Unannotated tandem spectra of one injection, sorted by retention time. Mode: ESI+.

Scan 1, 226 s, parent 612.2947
DOMINANT [> 20 %]: [133.046 / 145.882 / 147.085 / 159.115 / 187.110 / 195.096 / 197.047 / 206.092 / 227.158 / 253.121 / 262.122 / 267.151 / 281.148 / 283.164 / 307.174 / 311.148 / 326.197 / 359.107 / 377.182 / 394.873 / 395.190 / 401.052 / 403.141 / 416.242 / 533.303 / 558.184 / 559.255 / 569.214]

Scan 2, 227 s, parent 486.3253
DOMINANT [> 20 %]: [127.122 / 133.082 / 167.071 / 182.081 / 191.157 / 193.085 / 195.027 / 209.080 / 225.096 / 237.110 / 243.154 / 260.117 / 266.164 / 285.075 / 314.146 / 315.190 / 368.251 / 393.110 / 394.992 / 399.239 / 431.148 / 434.258 / 468.995 / 469.287 / 483.239 / 484.240 / 484.297 / 486.329]

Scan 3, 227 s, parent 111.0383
DOMINANT [> 20 %]: [88.035 / 96.006 / 97.028]

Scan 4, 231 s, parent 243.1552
MINOR [≤ 5 %]: [211.938]
INTERMEDIATE [5–20 %]: [227.161 / 227.920]
DOMINANT [> 20 %]: [87.957 / 119.090 / 161.095 / 178.975 / 180.035 / 181.128 / 185.093 / 195.099 / 197.011 / 200.962 / 201.058 / 225.152 / 227.128 / 227.188 / 228.124 / 230.104]

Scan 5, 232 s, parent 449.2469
DOMINANT [> 20 %]: [85.100 / 93.068 / 123.075 / 125.097 / 140.072 / 143.105 / 144.108 / 151.033 / 151.107 / 169.071 / 181.085 / 189.103 / 216.067 / 227.137 / 241.112 / 257.138 / 263.140 / 279.092 / 282.857 / 344.108 / 351.161 / 354.986 / 377.193 / 393.232 / 406.953 / 416.245 / 428.979 / 431.229]

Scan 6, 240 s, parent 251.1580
DOMINANT [> 20 %]: [123.084 / 154.041 / 167.104 / 169.138 / 199.148 / 200.067 / 204.995 / 235.088 / 251.156]

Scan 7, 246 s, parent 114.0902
DOMINANT [> 20 %]: [82.537 / 114.092]

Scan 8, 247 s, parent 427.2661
INTERMEDIATE [5–20 %]: [93.067 / 140.070 / 153.098 / 159.073 / 193.116 / 213.118 / 245.114 / 293.181 / 294.738 / 319.909 / 348.221 / 366.913 / 375.238 / 408.214]
DOMINANT [> 20 %]: [149.117 / 155.096 / 183.129 / 243.142 / 247.970 / 277.120 / 284.183 / 286.113 / 291.188 / 324.132 / 355.223 / 367.233 / 411.212 / 427.263]

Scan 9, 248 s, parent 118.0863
INTERMEDIATE [5–20 %]: [99.037]
DOMINANT [> 20 %]: [118.086]

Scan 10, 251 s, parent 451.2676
DOMINANT [> 20 %]: [95.089 / 115.074 / 125.097 / 143.095 / 154.103 / 155.071 / 163.107 / 191.106 / 208.075 / 210.072 / 217.106 / 217.138 / 244.125 / 247.135 / 261.131 / 283.145 / 297.104 / 307.114 / 399.241 / 409.061 / 414.222 / 417.236 / 433.211 / 434.214 / 435.252 / 449.214 / 449.255 / 451.271]

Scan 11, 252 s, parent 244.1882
INTERMEDIATE [5–20 %]: [109.099 / 227.164]
DOMINANT [> 20 %]: [117.063 / 117.083 / 128.105 / 135.080 / 155.066 / 171.101 / 171.140 / 179.004 / 182.092 / 208.166 / 209.160 / 211.137 / 226.180 / 227.059 / 229.134]

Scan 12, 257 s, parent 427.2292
INTERMEDIATE [5–20 %]: [91.052 / 107.086 / 109.066 / 115.078 / 125.092 / 133.101 / 143.105 / 161.095 / 163.112 / 167.099 / 182.089 / 197.084 / 207.098 / 209.120 / 211.094 / 225.105 / 275.200 / 278.097 / 291.105 / 293.126 / 309.180 / 327.232 / 359.201 / 362.032 / 367.153 / 387.220 / 425.198]
DOMINANT [> 20 %]: [427.231]

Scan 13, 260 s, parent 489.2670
DOMINANT [> 20 %]: [109.099 / 121.037 / 121.100 / 151.112 / 163.105 / 188.044 / 191.071 / 213.115 / 221.152 / 227.132 / 231.140 / 231.170 / 247.160 / 265.140 / 274.024 / 279.195 / 301.165 / 301.210 / 303.114 / 327.048 / 367.210 / 397.227 / 437.209 / 445.204 / 453.336 / 455.294 / 471.259 / 487.257]

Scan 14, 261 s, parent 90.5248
DOMINANT [> 20 %]: [79.018 / 88.023 / 90.522]

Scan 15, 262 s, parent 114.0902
INTERMEDIATE [5–20 %]: [80.195 / 95.852 / 104.611 / 110.549]
DOMINANT [> 20 %]: [114.090]

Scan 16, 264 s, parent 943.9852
DOMINANT [> 20 %]: [162.098 / 163.077 / 177.049 / 179.098 / 223.096 / 289.100 / 289.215 / 328.708 / 356.118 / 367.107 / 378.248 / 385.102 / 388.100 / 393.287 / 407.209 / 459.120 / 461.137 / 490.173 / 531.152 / 674.337 / 701.137 / 792.296 / 803.431 / 854.154 / 908.250 / 909.286 / 939.859 / 943.991]

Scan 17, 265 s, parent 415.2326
DOMINANT [> 20 %]: [95.046 / 97.101 / 125.093 / 133.108 / 143.110 / 151.067 / 153.090 / 163.033 / 181.061 / 183.156 / 184.074 / 197.103 / 210.116 / 221.194 / 228.124 / 239.156 / 257.154 / 278.163 / 283.175 / 308.083 / 316.224 / 361.246 / 364.119 / 364.261 / 377.281 / 379.218 / 379.253 / 415.233]

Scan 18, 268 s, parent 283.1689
MINOR [≤ 5 %]: [194.794 / 222.070 / 243.124]
INTERMEDIATE [5–20 %]: [97.974 / 108.049 / 108.107 / 121.957 / 133.062 / 134.064 / 135.114 / 153.088 / 155.099 / 157.063 / 181.125 / 187.086 / 190.147 / 195.082 / 231.067 / 247.167 / 247.248 / 266.034 / 267.122 / 268.156]
DOMINANT [> 20 %]: [107.049 / 147.076 / 189.124 / 283.173]

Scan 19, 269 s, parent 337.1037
DOMINANT [> 20 %]: [122.954 / 147.066 / 151.095 / 206.044 / 211.088 / 222.064 / 231.164 / 249.168 / 259.006 / 297.112 / 297.160 / 303.201 / 321.133 / 335.186 / 335.247 / 337.099]

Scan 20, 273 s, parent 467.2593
DOMINANT [> 20 %]: [143.110 / 155.094 / 195.137 / 221.995 / 222.081 / 239.098 / 245.111 / 249.120 / 259.166 / 261.102 / 264.169 / 292.946 / 306.112 / 319.219 / 338.653 / 361.114 / 369.182 / 396.938 / 400.152 / 405.207 / 407.262 / 421.261 / 429.304 / 432.031 / 433.253 / 465.192 / 465.244 / 465.312]

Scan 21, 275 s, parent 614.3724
DOMINANT [> 20 %]: [111.068 / 116.954 / 125.095 / 133.098 / 143.102 / 144.110 / 145.047 / 177.049 / 219.219 / 227.098 / 230.077 / 245.136 / 255.229 / 256.232 / 267.151 / 273.243 / 295.097 / 295.162 / 321.172 / 327.174 / 368.197 / 376.039 / 397.239 / 399.251 / 401.044 / 602.791 / 611.347 / 612.356]

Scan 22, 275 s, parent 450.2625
DOMINANT [> 20 %]: [109.064 / 123.077 / 125.096 / 126.095 / 166.091 / 189.109 / 191.113 / 214.004 / 215.058 / 235.131 / 242.033 / 259.134 / 271.067 / 291.162 / 293.184 / 315.070 / 343.194 / 347.142 / 392.156 / 413.209 / 415.228 / 416.238 / 417.260 / 420.670 / 431.268 / 435.314 / 448.158 / 448.267]

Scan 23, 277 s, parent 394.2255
MINOR [≤ 5 %]: [123.123 / 383.765]
INTERMEDIATE [5–20 %]: [323.820 / 354.174 / 392.247]
DOMINANT [> 20 %]: [113.099 / 163.198 / 173.125 / 213.164 / 219.105 / 253.055 / 285.286 / 289.188 / 291.148 / 311.155 / 337.064 / 356.204 / 359.208 / 359.246 / 361.000 / 375.222 / 376.244 / 377.115 / 389.131 / 390.175]

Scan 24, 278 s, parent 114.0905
MINOR [≤ 5 %]: [93.929]
DOMINANT [> 20 %]: [83.040 / 114.089]

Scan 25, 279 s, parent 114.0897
MINOR [≤ 5 %]: [78.149]
INTERMEDIATE [5–20 %]: [97.063 / 108.952]
DOMINANT [> 20 %]: [114.091]

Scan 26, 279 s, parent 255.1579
INTERMEDIATE [5–20 %]: [108.962 / 236.798 / 237.144]
DOMINANT [> 20 %]: [95.087 / 109.089 / 109.103 / 121.098 / 139.073 / 139.109 / 149.131 / 181.053 / 195.101 / 195.136 / 211.209 / 214.976 / 219.132 / 219.217 / 237.184 / 239.148 / 240.224 / 245.108]

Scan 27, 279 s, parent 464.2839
DOMINANT [> 20 %]: [104.069 / 122.102 / 125.057 / 133.062 / 153.063 / 165.057 / 185.125 / 203.125 / 208.146 / 223.015 / 223.125 / 225.098 / 240.178 / 241.131 / 245.134 / 246.139 / 259.151 / 267.950 / 291.108 / 299.138 / 305.131 / 355.102 / 394.984 / 409.234 / 430.289 / 449.282 / 462.191 / 462.288]

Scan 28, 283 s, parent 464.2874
DOMINANT [> 20 %]: [97.065 / 140.065 / 149.055 / 181.080 / 190.111 / 193.083 / 208.144 / 217.147 / 227.126 / 239.129 / 241.067 / 241.139 / 245.139 / 247.113 / 259.166 / 265.202 / 279.125 / 303.249 / 348.110 / 411.237 / 412.244 / 412.927 / 417.135 / 429.249 / 430.257 / 431.214 / 448.259 / 462.283]

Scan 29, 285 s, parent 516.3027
DOMINANT [> 20 %]: [123.075 / 140.072 / 157.086 / 181.085 / 189.131 / 211.097 / 227.132 / 239.156 / 270.155 / 288.225 / 297.098 / 305.271 / 307.173 / 339.100 / 342.656 / 343.172 / 365.273 / 395.992 / 399.234 / 431.205 / 433.309 / 452.122 / 453.184 / 482.278 / 493.232 / 497.280 / 501.896 / 513.277]

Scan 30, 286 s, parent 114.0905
DOMINANT [> 20 %]: [114.091]

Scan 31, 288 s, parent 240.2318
MINOR [≤ 5 %]: [154.901 / 212.083]
INTERMEDIATE [5–20 %]: [95.062 / 131.122 / 223.129]
DOMINANT [> 20 %]: [121.105 / 144.110 / 145.023 / 163.080 / 195.124 / 204.088 / 204.151 / 240.230]

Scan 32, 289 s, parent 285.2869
INTERMEDIATE [5–20 %]: [149.093 / 185.120 / 241.238 / 242.835 / 266.028 / 267.066 / 267.879]
DOMINANT [> 20 %]: [107.086 / 133.078 / 158.957 / 183.178 / 220.204 / 240.233 / 241.244 / 265.865 / 269.257 / 285.290]

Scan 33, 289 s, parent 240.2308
MINOR [≤ 5 %]: [107.047 / 234.120]
INTERMEDIATE [5–20 %]: [105.037 / 145.102 / 183.172 / 183.198 / 203.178 / 225.185]
DOMINANT [> 20 %]: [95.079 / 163.074 / 163.120 / 177.068 / 240.231]

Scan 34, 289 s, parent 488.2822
DOMINANT [> 20 %]: [143.110 / 161.052 / 163.112 / 173.080 / 181.120 / 182.138 / 205.120 / 227.130 / 228.130 / 245.144 / 273.222 / 277.143 / 280.133 / 280.179 / 283.142 / 285.226 / 288.094 / 356.092 / 367.206 / 410.281 / 423.198 / 435.315 / 437.208 / 453.253 / 453.345 / 461.098 / 471.357 / 481.768]

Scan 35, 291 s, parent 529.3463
DOMINANT [> 20 %]: [81.074 / 104.140 / 123.119 / 127.077 / 135.078 / 155.106 / 157.081 / 167.066 / 171.117 / 209.163 / 309.243 / 323.177 / 358.256 / 360.246 / 361.084 / 403.289 / 413.266 / 429.243 / 429.292 / 473.327 / 477.345 / 491.269 / 495.336 / 498.327 / 510.291 / 510.915 / 511.270 / 529.350]

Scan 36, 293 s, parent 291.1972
INTERMEDIATE [5–20 %]: [143.114 / 153.090 / 207.144 / 245.183]
DOMINANT [> 20 %]: [119.090 / 127.075 / 156.088 / 157.123 / 160.057 / 162.978 / 164.912 / 173.057 / 173.099 / 173.130 / 174.063 / 237.217 / 242.092 / 252.072 / 273.193 / 274.106 / 274.190 / 275.207 / 281.031]

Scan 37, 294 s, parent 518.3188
DOMINANT [> 20 %]: [117.010 / 151.077 / 167.066 / 177.121 / 227.065 / 227.956 / 233.090 / 255.010 / 261.144 / 283.162 / 303.198 / 304.101 / 376.217 / 387.270 / 391.259 / 411.970 / 413.901 / 458.319 / 463.171 / 463.319 / 498.482 / 498.988 / 501.302 / 507.788 / 507.967 / 510.246 / 511.113 / 516.267]

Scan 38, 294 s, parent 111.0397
INTERMEDIATE [5–20 %]: [94.986 / 99.979]
DOMINANT [> 20 %]: [87.001 / 88.022 / 91.025 / 96.015 / 97.014 / 97.029 / 99.007 / 100.035 / 106.033 / 108.014 / 111.043]

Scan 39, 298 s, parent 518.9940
DOMINANT [> 20 %]: [89.060 / 153.092 / 168.098 / 189.125 / 221.161 / 273.185 / 295.079 / 310.167 / 318.197 / 321.093 / 334.194 / 359.065 / 379.219 / 408.881 / 417.073 / 435.198 / 449.290 / 464.339 / 465.308 / 475.158 / 477.188 / 483.322 / 503.318 / 507.470 / 508.482 / 511.292 / 516.335 / 517.313]

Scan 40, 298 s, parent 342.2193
DOMINANT [> 20 %]: [93.066 / 123.117 / 155.069 / 163.110 / 165.091 / 175.124 / 177.089 / 189.117 / 193.157 / 199.073 / 209.111 / 226.084 / 227.122 / 239.092 / 240.234 / 241.814 / 243.179 / 273.182 / 279.903 / 289.168 / 291.189 / 307.186 / 308.181 / 309.208 / 309.295 / 327.081 / 327.196 / 340.225]

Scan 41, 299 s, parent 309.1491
DOMINANT [> 20 %]: [97.098 / 99.037 / 107.055 / 128.957 / 135.013 / 140.070 / 147.044 / 147.123 / 149.061 / 158.962 / 162.069 / 172.072 / 192.911 / 201.811 / 203.098 / 215.098 / 220.066 / 232.117 / 235.070 / 238.085 / 245.192 / 246.027 / 255.105 / 263.124 / 264.202 / 273.188 / 277.126 / 307.165]

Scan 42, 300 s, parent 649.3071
DOMINANT [> 20 %]: [123.042 / 140.065 / 145.100 / 155.081 / 178.096 / 189.131 / 216.059 / 217.117 / 225.149 / 285.186 / 295.138 / 297.166 / 303.111 / 305.146 / 314.216 / 333.196 / 338.164 / 368.213 / 385.240 / 389.186 / 479.701 / 587.105 / 589.072 / 593.394 / 597.307 / 613.297 / 647.390 / 649.313]

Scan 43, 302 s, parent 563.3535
DOMINANT [> 20 %]: [127.110 / 132.096 / 162.086 / 163.072 / 168.111 / 199.135 / 251.152 / 255.153 / 278.227 / 318.193 / 319.301 / 343.198 / 347.202 / 361.231 / 372.175 / 379.223 / 401.323 / 445.276 / 447.274 / 448.293 / 508.348 / 531.317 / 546.314 / 559.392 / 560.229 / 560.366 / 561.341 / 563.358]

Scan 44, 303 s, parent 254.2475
DOMINANT [> 20 %]: [98.978 / 107.082 / 145.069 / 149.059 / 181.128 / 189.164 / 195.132 / 213.019 / 224.241 / 227.128 / 230.008 / 230.895 / 239.117 / 239.151]

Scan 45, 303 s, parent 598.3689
DOMINANT [> 20 %]: [140.061 / 151.114 / 168.795 / 225.078 / 226.117 / 259.208 / 261.212 / 262.058 / 263.092 / 267.079 / 344.164 / 345.068 / 399.287 / 412.135 / 425.926 / 452.249 / 452.719 / 455.154 / 468.212 / 499.730 / 508.972 / 534.153 / 542.358 / 561.288 / 579.304 / 580.376 / 581.368 / 595.371]

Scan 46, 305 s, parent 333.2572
INTERMEDIATE [5–20 %]: [253.245 / 315.250]
DOMINANT [> 20 %]: [139.074 / 142.132 / 147.041 / 149.057 / 149.127 / 150.843 / 151.090 / 161.100 / 173.109 / 175.095 / 201.061 / 201.109 / 215.171 / 219.211 / 233.212 / 235.137 / 251.186 / 254.150 / 255.232 / 269.195 / 279.230 / 280.249 / 286.201 / 303.187 / 308.901 / 315.215]

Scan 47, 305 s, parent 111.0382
INTERMEDIATE [5–20 %]: [98.127]
DOMINANT [> 20 %]: [74.975 / 88.024 / 97.032 / 99.010]

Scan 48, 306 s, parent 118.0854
MINOR [≤ 5 %]: [108.718]
INTERMEDIATE [5–20 %]: [114.520]
DOMINANT [> 20 %]: [118.084]

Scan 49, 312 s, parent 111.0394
MINOR [≤ 5 %]: [99.035]
INTERMEDIATE [5–20 %]: [111.037]
DOMINANT [> 20 %]: [91.026 / 99.009]

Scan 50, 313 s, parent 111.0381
DOMINANT [> 20 %]: [79.018 / 87.001 / 87.072 / 88.026 / 91.026 / 99.016 / 99.870 / 99.977 / 102.031 / 105.999]

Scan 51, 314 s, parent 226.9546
DOMINANT [> 20 %]: [90.977 / 99.081 / 109.104 / 123.113 / 143.122 / 149.051 / 158.965 / 166.073 / 208.939 / 209.150 / 211.094 / 212.100]

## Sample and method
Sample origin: Homo sapiens
Mass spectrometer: maXis
Method: C18 positive ESI, maXis Q-TOF
Time: week 9
Treatment: personal products resumed
Material: skin swab, Face
Clinical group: healthy
Data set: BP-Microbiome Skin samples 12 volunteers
